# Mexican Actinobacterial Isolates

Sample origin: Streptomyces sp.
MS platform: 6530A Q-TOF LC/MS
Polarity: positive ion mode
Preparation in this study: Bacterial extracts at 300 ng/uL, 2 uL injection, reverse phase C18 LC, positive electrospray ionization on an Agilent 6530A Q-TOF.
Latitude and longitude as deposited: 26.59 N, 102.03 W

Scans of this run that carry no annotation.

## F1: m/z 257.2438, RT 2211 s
{83.0838, 58}, {101.0581, 60}, {221.1460, 100}

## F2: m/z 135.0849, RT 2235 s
{93.0722, 13}, {107.0857, 100}, {107.3373, 26}, {117.0909, 11}

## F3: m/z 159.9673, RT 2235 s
{56.9424, 23}, {57.0708, 3}, {72.9343, 18}, {97.9678, 100}

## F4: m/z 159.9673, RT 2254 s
{56.9432, 11}, {72.9380, 6}, {97.9687, 100}, {100.9286, 26}, {113.9625, 16}, {141.9539, 34}

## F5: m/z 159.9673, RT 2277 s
{54.9450, 9}, {56.9435, 6}, {95.0848, 5}, {97.9693, 100}, {99.9305, 14}, {100.0819, 15}, {100.9303, 25}

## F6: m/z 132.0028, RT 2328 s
{88.0125, 73}, {89.9398, 25}, {96.9378, 35}, {113.9646, 100}

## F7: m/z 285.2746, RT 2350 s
{57.0695, 100}, {69.0687, 7}, {83.0852, 28}, {149.7618, 7}

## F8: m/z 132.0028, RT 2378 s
{58.0378, 23}, {67.9357, 100}, {67.9704, 12}, {88.0222, 24}, {90.9734, 5}

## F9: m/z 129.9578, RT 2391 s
{87.9491, 100}, {88.9300, 19}, {89.3306, 10}

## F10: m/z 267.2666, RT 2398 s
{51.1988, 100}, {57.0703, 42}
